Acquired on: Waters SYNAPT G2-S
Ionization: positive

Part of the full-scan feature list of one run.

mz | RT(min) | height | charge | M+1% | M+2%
149.071 | 12.47 | 1.6e2 | - | - | -
371.162 | 12.55 | 1.3e3 | 1 | 20 | -
684.206 | 12.55 | 5.5e2 | - | - | -
178.134 | 12.55 | 4.4e2 | - | - | -
172.113 | 12.55 | 3.5e2 | - | - | -
140.082 | 12.55 | 3.2e2 | - | - | -
255.059 | 12.55 | 2.6e2 | - | - | -
181.117 | 12.55 | 2.4e2 | - | - | -
290.073 | 12.61 | 4.8e2 | - | - | -
194.129 | 12.61 | 3.2e2 | - | - | -
113.072 | 12.61 | 2.7e2 | - | - | -
153.066 | 12.61 | 2.5e2 | - | - | -
411.862 | 12.61 | 2.4e2 | - | - | -
274.096 | 12.61 | 2.3e2 | - | - | -
293.171 | 12.61 | 2.0e2 | - | - | -
110.072 | 12.69 | 1.3e3 | - | - | -
230.248 | 12.69 | 1.1e3 | - | - | -
166.098 | 12.69 | 8.9e2 | - | - | -
339.157 | 12.69 | 8.8e2 | - | - | -
332.333 | 12.69 | 7.3e2 | - | - | -
355.131 | 12.69 | 4.6e2 | - | - | -
152.119 | 12.69 | 4.5e2 | - | - | -
133.076 | 12.69 | 3.9e2 | - | - | -
153.103 | 12.69 | 3.9e2 | - | - | -
443.205 | 12.69 | 3.7e2 | - | - | -
313.162 | 12.69 | 3.0e2 | - | - | -
182.130 | 12.69 | 2.7e2 | - | - | -
122.097 | 12.74 | 1.7e3 | - | - | -
360.246 | 12.74 | 4.1e2 | - | - | -
208.145 | 12.74 | 2.8e2 | - | - | -
262.180 | 12.74 | 2.7e2 | - | - | -
285.288 | 12.74 | 1.8e2 | - | - | -
162.103 | 12.80 | 8.5e2 | - | - | -
215.089 | 12.80 | 7.1e2 | - | - | -
304.298 | 12.80 | 4.6e2 | - | - | -
347.131 | 12.80 | 2.9e2 | - | - | -
421.226 | 12.80 | 1.7e2 | - | - | -
488.874 | 12.80 | 1.4e2 | - | - | -
436.856 | 12.88 | 4.6e2 | - | - | -
305.157 | 12.88 | 4.0e2 | - | - | -
150.092 | 12.88 | 2.9e2 | - | - | -
268.849 | 12.88 | 2.8e2 | - | - | -
358.366 | 12.88 | 2.2e2 | - | - | -
366.138 | 12.93 | 2.7e2 | - | - | -
165.139 | 12.93 | 2.3e2 | - | - | -
158.097 | 13.01 | 1.0e3 | - | - | -
402.358 | 13.01 | 5.3e2 | - | - | -
166.120 | 13.01 | 4.6e2 | - | - | -
192.113 | 13.01 | 3.5e2 | - | - | -
150.103 | 13.07 | 8.6e2 | - | - | -
301.141 | 13.07 | 6.5e2 | - | - | -
157.083 | 13.07 | 4.9e2 | - | - | -
188.118 | 13.07 | 3.7e2 | - | - | -
118.065 | 13.07 | 2.6e2 | - | - | -
201.073 | 13.15 | 1.2e3 | - | - | -
335.125 | 13.15 | 9.2e2 | - | - | -
360.244 | 13.15 | 9.1e2 | - | - | -
123.941 | 13.15 | 7.6e2 | - | - | -
107.967 | 13.15 | 7.3e2 | - | - | -
135.003 | 13.15 | 7.2e2 | - | - | -
271.189 | 13.15 | 7.1e2 | - | - | -
136.087 | 13.15 | 6.0e2 | - | - | -
139.098 | 13.15 | 5.9e2 | - | - | -
354.892 | 13.15 | 5.4e2 | - | - | -
150.977 | 13.15 | 4.8e2 | - | - | -
151.124 | 13.15 | 4.3e2 | - | - | -
199.095 | 13.15 | 4.1e2 | - | - | -
175.955 | 13.15 | 3.8e2 | - | - | -
385.289 | 13.15 | 3.1e2 | - | - | -
146.981 | 13.21 | 1.8e3 | - | - | -
216.923 | 13.21 | 1.7e3 | - | - | -
351.098 | 13.21 | 1.6e3 | - | - | -
436.859 | 13.21 | 1.5e3 | - | - | -
368.870 | 13.21 | 1.4e3 | - | - | -
420.885 | 13.21 | 1.3e3 | - | - | -
259.915 | 13.21 | 1.2e3 | - | - | -
352.897 | 13.21 | 1.1e3 | - | - | -
213.146 | 13.21 | 1.1e3 | - | - | -
478.835 | 13.21 | 9.4e2 | - | - | -
290.073 | 13.21 | 9.4e2 | - | - | -
384.845 | 13.21 | 9.0e2 | - | - | -
243.942 | 13.21 | 8.9e2 | - | - | -
112.896 | 13.21 | 8.6e2 | - | - | -
178.123 | 13.21 | 8.5e2 | - | - | -
844.771 | 13.21 | 7.9e2 | - | - | -
315.178 | 13.21 | 7.9e2 | - | - | -
185.115 | 13.21 | 7.1e2 | - | - | -
735.824 | 13.21 | 7.0e2 | - | - | -
441.294 | 13.21 | 6.2e2 | - | - | -
239.089 | 13.21 | 5.7e2 | - | - | -
556.858 | 13.21 | 5.5e2 | - | - | -
218.919 | 13.21 | 5.3e2 | - | - | -
520.820 | 13.21 | 5.3e2 | - | - | -
395.891 | 13.21 | 5.1e2 | - | - | -
479.851 | 13.21 | 5.0e2 | - | - | -
249.048 | 13.21 | 4.8e2 | - | - | -
285.204 | 13.21 | 4.5e2 | - | - | -
103.076 | 13.21 | 4.4e2 | - | - | -
386.842 | 13.21 | 4.4e2 | - | - | -
683.812 | 13.21 | 4.3e2 | - | - | -
642.818 | 13.21 | 4.1e2 | - | - | -
318.124 | 13.21 | 3.8e2 | - | - | -
302.078 | 13.21 | 2.9e2 | - | - | -
310.913 | 13.27 | 1.7e3 | - | - | -
666.820 | 13.27 | 1.6e3 | - | - | -
702.863 | 13.27 | 1.6e3 | - | - | -
750.784 | 13.27 | 1.5e3 | 1 | 36 | -
530.849 | 13.27 | 1.5e3 | - | - | -
598.835 | 13.27 | 1.5e3 | - | - | -
294.938 | 13.27 | 1.4e3 | - | - | -
326.886 | 13.27 | 1.2e3 | - | - | -
274.873 | 13.27 | 1.1e3 | - | - | -
463.876 | 13.27 | 9.8e2 | - | - | -
682.798 | 13.27 | 9.4e2 | - | - | -
724.784 | 13.27 | 9.2e2 | - | - | -
136.112 | 13.27 | 9.1e2 | - | - | -
572.831 | 13.27 | 9.1e2 | - | - | -
260.898 | 13.27 | 8.8e2 | - | - | -
692.833 | 13.27 | 8.6e2 | - | - | -
640.824 | 13.27 | 8.5e2 | - | - | -
452.831 | 13.27 | 8.4e2 | - | - | -
190.912 | 13.27 | 8.3e2 | - | - | -
234.894 | 13.27 | 8.2e2 | - | - | -
776.791 | 13.27 | 8.0e2 | - | - | -
761.568 | 13.27 | 7.7e2 | - | - | -
792.771 | 13.27 | 7.6e2 | - | - | -
139.915 | 13.27 | 7.6e2 | - | - | -
656.793 | 13.27 | 7.0e2 | - | - | -
504.844 | 13.27 | 7.0e2 | - | - | -
464.860 | 13.27 | 6.9e2 | - | - | -
667.835 | 13.27 | 6.7e2 | - | - | -
250.868 | 13.27 | 6.5e2 | - | - | -
834.746 | 13.27 | 6.4e2 | 1 | 82 | -
740.756 | 13.27 | 5.0e2 | - | - | -
134.071 | 13.27 | 4.9e2 | - | - | -
175.098 | 13.27 | 4.2e2 | - | - | -
264.843 | 13.27 | 3.9e2 | - | - | -
845.692 | 13.27 | 3.6e2 | - | - | -
411.866 | 13.27 | 3.5e2 | - | - | -
250.178 | 13.27 | 3.0e2 | - | - | -
216.126 | 13.35 | 1.1e3 | - | - | -
152.070 | 13.35 | 4.3e2 | - | - | -
133.064 | 13.48 | 9.7e2 | - | - | -
156.891 | 13.48 | 9.1e2 | - | - | -
197.917 | 13.48 | 6.3e2 | - | - | -
154.967 | 13.48 | 5.1e2 | - | - | -
241.884 | 13.48 | 4.5e2 | - | - | -
134.964 | 13.48 | 1.9e2 | - | - | -
127.979 | 13.54 | 2.9e2 | - | - | -
100.933 | 13.62 | 5.1e2 | - | - | -
139.964 | 13.62 | 4.4e2 | - | - | -
129.015 | 13.62 | 2.7e2 | - | - | -
261.907 | 13.62 | 2.0e2 | - | - | -
111.969 | 13.68 | 9.6e2 | - | - | -
160.964 | 13.68 | 7.2e2 | - | - | -
217.860 | 13.68 | 4.6e2 | - | - | -
155.962 | 13.68 | 2.6e2 | - | - | -
172.977 | 13.73 | 1.5e3 | - | - | -
247.892 | 13.73 | 1.5e3 | - | - | -
201.887 | 13.73 | 1.0e3 | - | - | -
276.884 | 13.73 | 7.1e2 | - | - | -
234.863 | 13.73 | 6.4e2 | - | - | -
181.073 | 13.73 | 4.2e2 | - | - | -
157.962 | 13.73 | 3.1e2 | - | - | -
246.861 | 13.73 | 2.4e2 | - | - | -
202.894 | 13.73 | 1.9e2 | - | - | -
263.872 | 13.73 | 1.7e2 | - | - | -
262.857 | 13.81 | 1.6e3 | - | - | -
131.951 | 13.81 | 1.1e3 | - | - | -
181.933 | 13.81 | 1.1e3 | - | - | -
279.864 | 13.81 | 9.6e2 | - | - | -
101.940 | 13.81 | 8.3e2 | - | - | -
303.884 | 13.81 | 7.1e2 | - | - | -
392.816 | 13.81 | 6.6e2 | - | - | -
201.955 | 13.81 | 5.9e2 | - | - | -
219.898 | 13.81 | 5.5e2 | - | - | -
218.866 | 13.81 | 5.5e2 | - | - | -
150.915 | 13.81 | 5.3e2 | - | - | -
192.921 | 13.81 | 4.5e2 | - | - | -
411.755 | 13.81 | 4.5e2 | - | - | -
414.269 | 13.81 | 4.1e2 | - | - | -
149.928 | 13.81 | 3.1e2 | - | - | -
192.931 | 13.81 | 2.9e2 | - | - | -
290.857 | 13.81 | 2.8e2 | - | - | -
307.860 | 13.87 | 1.2e3 | - | - | -
196.912 | 13.87 | 1.1e3 | - | - | -
124.956 | 13.87 | 9.9e2 | - | - | -
145.930 | 13.87 | 9.2e2 | - | - | -
275.888 | 13.87 | 8.4e2 | - | - | -
135.992 | 13.87 | 6.5e2 | - | - | -
149.907 | 13.87 | 6.4e2 | - | - | -
102.014 | 13.87 | 6.3e2 | - | - | -
133.912 | 13.87 | 5.9e2 | - | - | -
172.862 | 13.87 | 4.8e2 | - | - | -
222.959 | 13.87 | 4.5e2 | - | - | -
188.938 | 13.87 | 3.9e2 | - | - | -
138.964 | 13.87 | 3.9e2 | - | - | -
396.792 | 13.87 | 3.7e2 | - | - | -
266.915 | 13.87 | 3.3e2 | - | - | -
234.941 | 13.87 | 2.9e2 | - | - | -
